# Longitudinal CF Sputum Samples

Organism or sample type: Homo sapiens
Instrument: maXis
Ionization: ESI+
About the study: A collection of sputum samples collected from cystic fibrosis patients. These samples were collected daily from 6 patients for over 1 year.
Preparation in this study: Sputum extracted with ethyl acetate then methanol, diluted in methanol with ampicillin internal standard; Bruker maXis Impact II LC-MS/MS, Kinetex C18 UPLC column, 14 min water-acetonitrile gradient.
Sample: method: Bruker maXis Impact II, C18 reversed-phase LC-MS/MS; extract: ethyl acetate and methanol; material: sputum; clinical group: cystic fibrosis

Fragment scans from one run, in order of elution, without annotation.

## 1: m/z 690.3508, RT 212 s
70.0594=24%  86.0916=24%  171.1109=26%  173.0901=25%  181.0972=19%  185.0909=22%  187.1431=33%  199.1070=31%  215.1370=35%  252.1329=20%  268.1301=23%  270.1447=25%  286.1405=19%  357.1819=25%  369.2132=21%  387.2260=100%  388.2250=19%  474.2556=27%

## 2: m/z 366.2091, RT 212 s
84.0397=12%  84.0756=25%  86.0924=45%  110.0682=9%  120.0783=28%  129.0998=100%  136.0733=10%  157.1306=11%  159.0897=26%  170.0589=33%  173.1274=63%  186.1222=18%  201.1212=10%  217.1178=57%  240.1331=9%  256.1441=10%  298.1589=14%  301.1549=10%

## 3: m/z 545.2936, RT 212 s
70.0598=16%  72.0775=14%  84.0776=12%  86.0922=59%  110.0675=20%  114.0517=19%  127.0480=13%  129.0998=42%  136.0725=14%  183.0748=36%  187.1443=16%  189.1231=13%  201.0858=20%  201.1219=30%  229.1189=13%  240.0974=100%  244.1320=24%  258.1059=54%

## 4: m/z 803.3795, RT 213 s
86.0925=35%  167.0799=33%  185.0922=49%  217.0828=32%  224.1028=43%  231.1705=33%  242.1129=83%  245.0784=67%  280.1630=34%  311.1368=67%  327.2032=35%  329.1453=31%  371.1209=47%  415.2560=100%  424.2203=44%  555.2048=60%  573.2129=35%  668.2872=77%

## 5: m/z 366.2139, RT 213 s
84.0757=28%  86.0922=41%  110.0689=13%  120.0781=17%  121.0834=6%  128.1037=13%  129.0991=100%  136.0715=7%  159.0907=25%  169.0952=7%  170.0597=13%  173.1275=79%  186.1222=24%  201.1217=20%  217.1185=10%  219.1314=7%  298.1514=6%  301.1479=8%

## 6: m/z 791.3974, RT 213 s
86.0913=6%  145.0949=8%  167.0803=7%  173.0909=26%  185.0936=13%  189.0848=7%  233.0964=7%  251.1064=20%  268.1293=13%  286.1414=15%  286.1775=41%  338.1410=6%  357.2147=11%  435.1920=100%  436.1942=16%  437.1913=7%  506.2299=17%  791.3963=6%

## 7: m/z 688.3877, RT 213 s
86.0929=23%  129.1001=31%  171.1126=27%  173.0883=21%  181.0961=21%  187.1420=45%  199.1079=44%  215.1382=34%  252.1342=20%  268.1302=22%  270.1443=30%  286.1407=23%  302.1740=20%  339.1655=21%  357.1801=21%  369.2148=20%  387.2243=100%  474.2570=33%

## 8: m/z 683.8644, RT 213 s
70.0604=21%  84.0776=31%  129.0995=100%  185.0919=21%  187.1411=27%  208.1079=22%  215.1383=26%  216.1347=30%  233.1504=28%  313.1883=48%  387.2254=39%  442.2310=33%  465.2086=28%  466.1953=29%  483.2204=47%  484.2239=22%  674.3758=39%  675.3745=20%

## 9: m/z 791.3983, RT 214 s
86.0922=14%  145.0957=10%  150.0566=8%  173.0906=38%  185.0911=18%  233.0947=10%  251.1068=26%  268.1307=17%  286.1409=15%  286.1774=48%  287.1798=8%  338.1383=9%  357.2150=14%  435.1930=100%  436.1956=22%  437.1923=8%  506.2294=20%  791.3979=8%

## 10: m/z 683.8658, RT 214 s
70.0608=19%  84.0767=32%  129.0996=100%  183.1471=15%  216.1333=23%  233.1495=17%  240.1354=19%  313.1880=48%  369.1758=16%  442.2310=33%  455.2267=14%  465.2096=25%  466.1957=30%  483.2218=45%  543.2854=17%  580.2701=14%  674.3700=38%  675.3732=17%

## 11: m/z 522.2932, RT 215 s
70.0600=26%  72.0765=22%  86.0922=45%  110.0688=23%  120.0785=72%  129.0990=20%  136.0735=45%  143.1167=26%  157.1324=60%  171.1120=23%  182.0790=27%  185.1284=49%  193.0952=16%  203.1018=100%  204.1057=22%  217.0862=16%  217.1341=15%  239.1054=28%

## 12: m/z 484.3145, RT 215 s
70.0601=19%  84.0764=22%  86.0925=100%  87.0514=11%  102.0513=15%  110.0665=17%  129.0996=66%  130.0845=38%  132.0738=24%  136.0720=15%  147.1106=62%  173.1291=14%  197.1294=38%  201.1227=14%  226.0824=16%  243.1090=20%  260.1976=24%  484.3155=54%

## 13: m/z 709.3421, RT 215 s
86.0922=43%  102.0512=31%  129.0990=23%  136.0737=71%  159.0766=22%  171.1125=60%  187.0710=67%  241.0811=29%  259.0932=44%  265.1194=48%  281.1501=49%  293.1155=27%  300.1571=100%  316.1148=73%  401.2043=24%  429.2004=64%  430.1998=24%  564.2699=34%

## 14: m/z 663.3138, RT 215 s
70.0603=27%  86.0935=24%  101.0670=13%  102.0498=11%  120.0776=19%  129.0986=32%  133.0583=10%  136.0738=17%  173.1282=14%  201.1207=22%  213.0907=16%  229.1526=24%  230.1127=100%  242.1531=16%  288.1549=14%  297.1573=36%  325.1528=28%  628.3501=17%

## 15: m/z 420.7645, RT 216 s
70.0604=30%  84.0769=14%  86.0920=100%  110.0689=12%  120.0765=19%  127.0832=11%  129.0999=21%  130.0844=15%  143.1155=21%  147.1109=17%  155.0796=51%  187.0718=13%  199.1809=25%  218.1490=20%  256.1297=17%  284.1255=73%  307.6786=12%  397.2080=14%

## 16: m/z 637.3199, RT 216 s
72.0759=24%  86.0924=26%  110.0673=31%  113.0674=26%  136.0732=60%  143.1151=37%  171.1118=47%  197.1287=25%  205.0849=24%  215.1386=100%  235.1446=29%  243.1319=20%  270.1810=52%  279.0995=36%  356.1470=23%  465.2103=21%  493.2049=25%  564.2416=21%

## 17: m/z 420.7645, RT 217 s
70.0603=23%  84.0760=18%  86.0921=100%  102.0521=12%  127.0835=13%  129.1005=25%  130.0840=14%  143.1157=27%  147.1100=17%  155.0800=55%  187.0692=11%  199.1797=27%  218.1488=14%  256.1302=15%  284.1243=66%  307.6794=14%  369.2158=11%  397.2089=13%

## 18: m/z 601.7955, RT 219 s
70.0603=21%  86.0922=76%  102.0497=23%  110.0674=17%  120.0778=61%  129.0992=33%  136.0715=24%  155.0827=21%  171.1089=18%  197.1284=23%  199.1771=19%  201.1225=16%  203.1011=100%  215.1369=19%  229.1205=19%  244.0897=18%  284.1245=31%  599.3440=16%

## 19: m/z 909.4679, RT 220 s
102.0512=13%  141.0998=12%  169.0956=39%  213.0870=20%  215.1382=35%  240.1351=56%  241.0806=31%  259.0930=19%  298.1425=16%  337.1888=13%  342.1319=100%  360.1432=35%  408.2257=25%  413.1676=67%  414.1694=16%  426.2382=17%  431.1770=27%  527.2867=16%

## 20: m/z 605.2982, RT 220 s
70.0611=27%  86.0921=100%  87.0517=34%  102.0515=32%  120.0786=61%  129.0995=37%  141.0995=31%  169.0960=58%  200.1386=57%  201.1225=45%  215.1391=41%  219.1494=60%  229.1173=87%  230.0764=64%  240.1348=44%  298.1390=29%  342.1304=40%  343.1636=96%

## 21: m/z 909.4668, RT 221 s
102.0515=15%  169.0963=38%  215.1392=47%  240.1348=54%  241.0820=26%  259.0932=16%  298.1391=17%  337.1859=16%  342.1312=100%  343.1340=17%  360.1401=30%  408.2263=24%  413.1674=80%  414.1713=16%  426.2384=20%  431.1784=36%  479.2614=20%  527.2859=15%

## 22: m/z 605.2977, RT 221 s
86.0922=62%  87.0511=18%  102.0512=14%  120.0781=23%  129.0993=12%  159.0915=13%  183.1139=14%  200.1383=34%  201.1224=29%  215.1382=12%  219.1486=22%  228.1347=20%  229.1179=89%  230.0773=58%  230.1165=13%  298.1400=21%  343.1622=100%  344.1656=20%

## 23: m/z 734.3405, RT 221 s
70.0624=8%  84.0778=18%  86.0911=16%  102.0493=12%  129.1000=100%  130.1030=12%  136.0741=8%  201.1222=7%  215.1389=13%  226.1186=28%  240.1337=20%  244.1312=19%  294.1799=18%  423.2285=8%  431.1582=8%  496.2072=10%  560.2025=14%  734.3442=25%

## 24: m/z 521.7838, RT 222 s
70.0597=14%  86.0917=43%  119.0464=10%  120.0788=16%  124.0844=33%  129.1002=14%  136.0734=100%  137.0768=12%  157.1318=13%  183.1504=10%  201.1226=23%  202.1272=13%  209.1044=13%  246.1351=40%  281.1236=12%  317.1918=16%  338.1490=19%  479.2268=15%

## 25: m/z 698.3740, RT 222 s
86.0913=12%  101.0663=12%  120.0783=12%  127.0835=47%  129.1006=13%  155.0795=100%  156.0846=12%  201.1226=12%  215.1391=28%  243.1339=13%  252.1348=45%  299.1739=12%  313.1875=12%  323.2099=29%  351.2014=19%  384.2263=14%  438.2357=17%  698.3734=14%

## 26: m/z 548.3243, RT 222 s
70.0599=26%  84.0756=15%  86.0916=100%  102.0501=18%  110.0668=16%  120.0772=16%  129.0996=36%  136.0734=39%  173.0911=64%  199.1793=44%  201.1233=27%  203.1022=22%  215.1351=18%  231.0953=25%  244.1664=45%  302.1331=34%  325.1878=26%  358.2103=20%

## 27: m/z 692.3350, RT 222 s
70.0608=17%  86.0925=30%  101.0667=16%  102.0521=13%  129.1010=19%  155.0812=14%  169.0960=13%  203.1214=12%  213.0884=12%  215.1390=100%  241.0813=23%  260.0864=29%  298.1397=23%  327.1679=13%  342.1305=52%  360.1403=18%  373.1759=13%  413.1612=16%

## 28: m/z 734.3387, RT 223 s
70.0599=6%  84.0761=26%  86.0918=12%  102.0503=10%  129.0995=100%  130.1003=6%  215.1386=10%  226.1172=18%  240.1340=20%  244.1310=10%  294.1806=14%  296.1222=5%  360.1264=11%  431.1614=9%  496.2058=9%  560.2029=15%  585.2501=8%  734.3350=7%

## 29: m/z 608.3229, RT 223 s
70.0604=19%  86.0918=35%  129.0987=39%  130.0472=46%  136.0732=33%  147.0744=69%  159.0897=100%  169.1317=22%  173.1258=42%  199.0722=18%  200.1397=18%  201.1223=35%  217.0820=28%  229.1174=28%  234.1082=79%  298.1529=27%  315.1795=24%  343.1615=30%

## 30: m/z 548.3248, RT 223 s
70.0596=23%  84.0766=15%  86.0923=60%  102.0518=30%  110.0672=24%  120.0767=20%  129.0988=17%  136.0743=24%  145.0953=70%  173.0892=100%  187.1427=15%  197.1295=19%  201.0872=16%  201.1223=25%  215.1389=35%  243.1350=29%  302.1358=74%  303.1371=17%

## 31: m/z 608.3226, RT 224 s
70.0601=32%  84.0760=21%  86.0907=29%  129.0994=40%  130.0471=41%  136.0735=21%  147.0741=53%  159.0896=100%  160.0938=14%  173.1263=69%  199.0705=14%  201.1210=26%  217.0826=27%  234.1073=70%  254.1136=21%  272.1229=14%  298.1548=36%  315.1823=25%

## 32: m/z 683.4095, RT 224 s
70.0607=20%  129.0998=28%  155.0811=46%  187.1035=15%  197.0906=15%  201.1206=14%  214.1179=20%  215.1386=20%  226.1550=47%  254.1499=100%  255.1522=23%  268.1660=13%  325.2250=17%  351.1654=17%  353.2180=51%  368.1960=35%  467.2664=14%  470.3009=60%

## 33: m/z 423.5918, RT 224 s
70.0602=21%  84.0397=9%  84.0769=28%  86.0925=47%  102.0502=12%  110.0669=22%  120.0790=21%  129.0999=100%  143.1173=9%  183.1495=10%  186.1227=42%  196.1079=17%  215.1357=9%  224.1025=9%  267.1811=8%  283.1415=10%  285.1958=22%  398.2774=12%

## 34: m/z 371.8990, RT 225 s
70.0596=44%  84.0765=10%  86.0921=100%  102.0505=17%  110.0703=10%  120.0771=15%  129.1006=47%  132.0984=13%  136.0732=29%  137.0783=11%  143.1149=47%  197.1289=15%  215.1367=31%  233.1292=26%  243.1324=11%  253.1650=17%  270.1868=12%  292.1623=14%

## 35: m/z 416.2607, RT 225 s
70.0601=52%  84.0771=24%  86.0923=100%  102.0519=26%  110.0674=68%  112.0842=27%  129.1001=82%  143.1146=19%  155.0807=26%  156.0750=93%  157.1064=28%  225.1698=42%  242.1981=40%  270.1927=42%  284.1264=39%  355.2827=97%  356.2804=18%  383.2783=56%

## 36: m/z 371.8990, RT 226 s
70.0611=18%  84.0393=12%  84.0768=10%  86.0917=100%  102.0513=16%  110.0673=18%  112.0840=9%  120.0764=12%  129.0999=37%  132.1011=37%  136.0733=12%  143.1160=39%  157.1325=41%  171.1091=14%  189.1211=16%  197.1273=32%  215.1371=37%  243.1334=37%

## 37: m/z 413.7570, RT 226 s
70.0605=41%  84.0766=21%  86.0922=83%  110.0678=59%  112.0829=23%  129.0997=100%  136.0734=20%  155.0798=29%  156.0749=86%  157.1061=29%  225.1704=38%  229.1527=28%  242.1969=30%  270.1922=53%  284.1253=34%  355.2827=77%  356.2831=17%  383.2799=53%

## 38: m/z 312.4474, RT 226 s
70.0605=25%  84.0771=11%  86.0921=47%  110.0678=42%  112.0827=14%  120.0779=100%  121.0823=9%  129.0999=34%  155.0791=14%  156.0753=63%  157.1058=26%  159.0757=9%  183.1477=12%  187.0708=9%  225.1724=16%  242.1964=47%  269.2090=9%  270.1936=26%

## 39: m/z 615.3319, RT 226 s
70.0598=29%  86.0912=27%  120.0797=18%  129.0995=63%  130.0483=27%  147.0738=33%  159.0887=100%  173.1277=37%  181.0966=15%  199.1047=16%  201.1225=34%  215.1383=24%  217.0821=21%  229.1536=20%  234.1088=60%  268.1335=17%  298.1534=24%  315.1786=20%

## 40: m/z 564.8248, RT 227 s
70.0612=12%  84.0767=8%  86.0926=16%  120.0779=10%  129.0995=31%  136.0734=100%  212.1023=21%  215.1394=34%  249.1603=55%  277.1569=27%  292.2012=7%  326.1489=43%  327.1461=11%  328.1974=8%  342.1802=8%  397.1817=10%  411.2389=10%  439.2314=14%

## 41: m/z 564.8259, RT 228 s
70.0604=11%  86.0922=23%  120.0783=9%  129.0991=24%  136.0736=100%  137.0764=7%  212.1025=23%  215.1387=27%  229.0939=12%  249.1611=49%  250.1629=7%  277.1558=24%  292.1988=6%  326.1470=31%  343.2363=6%  397.1838=6%  411.2383=9%  439.2306=11%

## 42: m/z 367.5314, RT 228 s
70.0600=21%  84.0764=15%  86.0926=53%  87.0953=9%  102.0526=23%  103.0494=10%  110.0690=48%  120.0777=100%  129.0989=39%  136.0748=11%  147.0745=18%  157.0946=10%  166.0593=11%  166.0849=15%  167.0871=10%  195.0847=16%  235.1225=22%  318.6995=9%

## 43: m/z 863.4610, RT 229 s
70.0600=9%  86.0931=6%  136.0732=9%  169.1340=7%  215.1027=7%  227.0994=6%  254.1226=6%  277.1136=7%  279.1356=12%  298.1297=8%  300.1564=7%  316.1512=12%  405.1829=14%  585.3387=11%  619.3146=8%  620.3063=6%  700.4020=8%  863.4611=100%

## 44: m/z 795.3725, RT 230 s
70.0597=21%  136.0743=15%  141.1001=25%  169.0950=100%  188.1042=27%  216.0984=33%  281.1511=17%  295.1112=15%  300.1386=88%  313.1501=18%  366.1719=16%  384.1890=40%  386.1687=17%  435.2097=27%  463.1991=29%  515.2316=32%  580.2809=89%  581.2867=19%

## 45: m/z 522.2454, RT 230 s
70.0600=17%  84.0768=30%  86.0918=100%  110.0693=26%  120.0776=92%  127.0826=21%  129.0981=49%  136.0733=26%  143.1148=21%  175.0875=32%  187.1445=16%  200.1379=15%  203.0845=31%  215.1377=20%  216.0950=22%  229.1545=19%  251.1489=17%  260.1059=31%

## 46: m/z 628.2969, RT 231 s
86.0926=61%  120.0776=19%  129.1006=30%  136.0742=31%  171.1109=28%  202.0818=20%  217.0829=32%  228.1346=33%  237.1257=24%  245.0763=30%  269.1607=20%  287.1739=33%  297.1575=100%  315.1677=83%  328.1160=19%  400.2567=46%  410.2416=34%  428.2514=39%

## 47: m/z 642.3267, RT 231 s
86.0934=44%  101.0663=17%  110.0689=27%  120.0796=15%  129.1004=25%  136.0733=100%  143.1155=30%  171.1130=18%  173.1276=20%  185.1619=28%  197.1277=16%  201.1203=18%  215.1396=30%  217.0819=17%  243.1332=20%  244.0958=17%  274.1044=15%  338.0855=25%

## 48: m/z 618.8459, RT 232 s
84.0378=22%  84.0762=48%  86.0920=43%  101.0674=36%  120.0788=26%  129.0988=100%  147.1123=24%  159.0901=65%  197.1284=35%  201.1222=65%  215.1397=32%  229.1194=25%  240.1344=64%  324.1584=32%  333.1925=46%  353.1833=36%  559.2894=30%  580.3421=39%

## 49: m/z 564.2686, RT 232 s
70.0599=28%  84.0397=9%  84.0751=12%  86.0924=30%  102.0513=9%  110.0686=38%  120.0775=100%  121.0802=8%  129.1007=31%  136.0739=53%  201.1241=7%  215.1387=23%  217.0816=16%  226.1531=12%  240.1298=8%  245.0792=13%  283.1453=11%  423.2198=8%

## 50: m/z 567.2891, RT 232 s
70.0599=30%  84.0760=13%  86.0924=25%  102.0499=16%  103.0509=10%  110.0685=76%  120.0779=100%  121.0801=10%  129.0988=34%  136.0744=80%  201.1244=14%  215.1388=37%  226.1173=9%  226.1560=16%  227.1026=12%  229.1590=15%  267.1098=10%  283.1479=19%

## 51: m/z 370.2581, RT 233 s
70.0604=11%  84.0772=14%  86.0914=100%  110.0670=9%  120.0762=20%  127.0833=35%  129.0993=58%  130.1008=5%  155.0795=33%  199.1815=10%  215.1434=6%  226.1553=49%  228.1730=7%  265.1670=15%  283.1762=22%  284.1807=7%  354.2518=9%  359.2630=6%

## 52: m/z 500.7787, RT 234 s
70.0602=29%  84.0764=17%  86.0922=41%  110.0672=13%  113.0681=11%  120.0775=12%  129.0988=45%  157.0955=13%  159.0902=100%  170.0570=14%  173.1268=90%  185.0915=13%  201.1223=13%  215.1388=69%  254.1144=13%  298.1554=23%  315.1832=12%  486.2581=15%

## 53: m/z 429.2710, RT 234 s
70.0607=10%  72.0757=11%  86.0918=48%  102.0518=5%  110.0671=13%  120.0767=12%  136.0735=6%  143.1173=10%  171.1484=22%  173.1282=100%  174.1287=6%  185.1633=6%  199.1423=15%  199.1782=5%  201.1226=32%  229.1553=49%  230.1568=7%  231.1716=23%

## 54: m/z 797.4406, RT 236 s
86.0923=13%  129.0989=65%  229.1553=48%  258.1436=12%  316.1892=19%  369.1842=20%  438.1968=16%  446.2421=18%  454.2632=21%  456.2113=35%  464.2524=32%  482.2618=78%  483.2664=18%  541.2982=19%  551.2833=13%  569.2921=100%  570.2935=35%  797.4421=85%

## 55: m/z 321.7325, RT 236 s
84.0761=15%  86.0920=100%  87.0950=7%  120.0748=6%  129.0983=21%  130.0833=11%  143.1166=42%  144.1184=9%  147.1110=22%  166.0578=6%  167.0926=6%  179.0925=5%  185.1647=11%  197.1020=11%  199.1802=16%  225.0992=29%  227.1764=25%  246.1779=13%

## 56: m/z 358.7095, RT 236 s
70.0604=26%  86.0913=54%  110.0676=15%  113.0662=24%  115.0826=8%  116.0678=20%  120.0786=26%  128.1020=11%  129.1006=17%  173.1270=100%  185.1029=30%  195.1101=24%  201.1226=9%  217.1365=14%  237.1344=36%  254.1627=39%  259.1546=21%  356.2050=9%

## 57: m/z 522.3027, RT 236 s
70.0603=18%  72.0765=13%  84.0405=16%  84.0758=15%  86.0918=100%  110.0675=28%  120.0777=32%  129.0998=65%  132.0999=17%  136.0730=28%  155.0858=12%  186.1204=27%  199.1795=18%  201.1225=20%  215.1392=17%  229.1559=17%  397.1840=16%  425.1790=14%

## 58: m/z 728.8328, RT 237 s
70.0600=79%  86.0918=100%  120.0775=49%  136.0729=70%  145.0584=93%  155.0807=75%  185.0896=52%  202.0818=59%  242.1165=44%  285.1237=77%  303.1321=47%  306.1590=54%  326.1465=43%  339.2039=43%  341.1480=53%  368.1540=59%  386.1695=73%  628.3403=78%

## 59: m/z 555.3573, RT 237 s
70.0603=23%  84.0768=36%  86.0922=100%  102.0516=40%  120.0781=35%  129.0997=73%  130.0835=50%  136.0726=30%  147.1105=57%  155.0816=26%  218.1483=71%  225.1716=26%  284.1271=45%  297.1536=36%  383.2776=25%  468.3650=48%  496.3614=62%  555.3545=82%

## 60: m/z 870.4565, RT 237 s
136.0740=12%  186.0884=11%  213.0874=17%  270.1108=15%  287.1363=31%  370.1716=13%  380.1591=11%  398.1689=100%  399.1695=20%  469.2411=19%  497.2363=45%  498.2381=16%  511.2548=11%  628.3314=87%  629.3357=27%  640.2950=20%  739.3669=14%  870.4517=12%

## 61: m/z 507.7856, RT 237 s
70.0603=41%  84.0754=24%  86.0921=75%  120.0783=64%  129.0988=48%  136.0725=22%  159.0901=75%  166.0832=30%  170.0577=20%  173.1276=82%  185.0907=24%  185.1638=49%  201.1237=44%  215.1398=100%  268.1328=28%  277.1232=27%  298.1563=18%  315.1828=19%

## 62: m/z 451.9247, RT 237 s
70.0601=11%  72.0756=17%  84.0401=10%  84.0776=14%  86.0919=51%  104.0494=17%  110.0677=16%  120.0786=32%  129.0996=100%  136.0719=11%  155.0812=21%  159.0886=10%  166.0843=9%  187.1447=8%  201.1215=13%  242.1867=9%  258.1285=10%  286.1228=20%

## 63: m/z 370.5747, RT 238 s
70.0602=60%  84.0764=23%  86.0917=93%  112.0834=42%  127.0827=24%  129.0990=25%  130.0822=22%  147.1115=23%  155.0793=73%  157.1066=58%  183.1483=27%  187.0697=23%  218.1490=24%  225.1710=49%  242.1977=80%  270.1920=72%  284.1252=56%  355.2824=100%

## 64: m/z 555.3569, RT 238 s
70.0604=32%  84.0757=57%  86.0919=100%  102.0511=45%  120.0782=44%  129.0991=93%  130.0824=45%  147.1109=71%  155.0801=33%  218.1507=77%  225.1706=46%  284.1262=58%  297.1541=34%  366.2485=31%  383.2778=41%  468.3672=52%  496.3594=74%  555.3553=79%

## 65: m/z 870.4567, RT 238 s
213.0863=26%  215.1383=18%  243.1332=12%  270.1093=18%  287.1343=37%  370.1728=20%  380.1593=16%  398.1681=100%  399.1699=26%  469.2408=18%  497.2367=54%  498.2372=12%  611.3103=11%  628.3323=91%  629.3315=32%  640.2911=24%  739.3618=16%  870.4574=10%

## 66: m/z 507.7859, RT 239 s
84.0386=19%  84.0763=38%  86.0922=65%  101.0680=15%  110.0684=15%  120.0782=49%  129.0986=100%  130.1024=20%  136.0718=21%  159.0892=23%  173.1261=23%  186.1236=32%  201.1225=17%  215.1400=22%  226.1165=26%  228.1318=15%  233.1660=16%  386.1791=47%

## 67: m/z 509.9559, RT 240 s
84.0396=14%  84.0767=41%  86.0922=52%  87.0506=11%  102.0501=23%  120.0785=21%  129.0995=100%  130.1043=12%  136.0729=13%  159.0887=11%  186.1218=16%  201.1230=11%  209.0909=13%  226.1199=33%  314.1929=13%  369.1506=13%  386.1794=49%  487.2245=15%

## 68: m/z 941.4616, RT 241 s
136.0737=13%  173.1278=16%  183.1479=55%  184.1494=13%  201.1213=15%  211.1433=85%  239.0970=12%  293.1157=37%  298.1780=26%  350.1370=18%  374.2078=58%  375.2125=14%  475.2574=17%  503.2512=50%  504.2553=13%  531.2082=23%  741.3472=100%  742.3511=49%

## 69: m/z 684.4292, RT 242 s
70.0605=20%  86.0919=33%  157.1319=26%  169.1329=23%  185.1281=100%  187.1059=78%  197.1276=25%  213.1592=18%  227.1028=32%  284.1976=82%  288.1553=38%  296.1947=18%  385.2476=18%  397.2814=28%  423.2263=17%  491.2511=19%  498.3267=36%  588.3046=56%

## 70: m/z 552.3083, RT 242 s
70.0597=35%  86.0931=60%  110.0679=63%  120.0783=100%  129.0988=41%  136.0720=37%  143.1146=42%  147.1099=26%  169.1331=37%  171.1103=29%  197.1276=20%  227.1004=22%  294.1841=20%  331.1718=74%  331.6738=43%  356.1469=32%  465.2104=20%  493.2055=70%

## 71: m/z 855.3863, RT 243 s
102.0511=11%  110.0699=14%  136.0733=100%  165.0541=18%  182.0805=44%  183.1467=26%  193.0942=14%  211.1448=17%  239.1076=52%  265.1179=28%  293.1095=39%  350.1361=37%  374.2148=18%  471.2180=12%  503.2405=12%  533.7419=13%  741.3470=33%  769.3173=14%

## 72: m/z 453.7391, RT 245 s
86.0919=65%  87.0513=21%  120.0778=100%  143.0428=20%  157.0594=17%  175.1190=22%  184.0704=28%  185.0543=25%  201.1246=21%  202.0816=33%  230.0781=33%  249.1231=22%  271.1781=36%  277.1195=25%  288.2039=25%  304.1641=38%  417.2490=37%  451.2318=72%

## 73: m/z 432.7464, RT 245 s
72.0754=12%  84.0767=16%  86.0923=28%  115.0465=10%  120.0790=20%  129.0996=100%  130.1024=10%  136.0712=8%  157.0591=27%  166.0824=7%  175.0703=26%  203.0660=21%  226.1183=7%  242.1889=11%  256.1660=8%  260.0876=15%  313.1533=12%  393.2508=7%

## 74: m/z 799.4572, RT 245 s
86.0923=22%  185.1636=9%  187.0712=18%  187.1064=33%  213.1578=11%  215.1384=15%  272.1627=17%  288.1565=17%  300.1563=100%  301.1579=20%  371.2299=8%  383.2270=7%  399.2255=70%  400.2268=11%  401.2050=13%  500.2712=17%  512.3074=18%  613.3560=25%
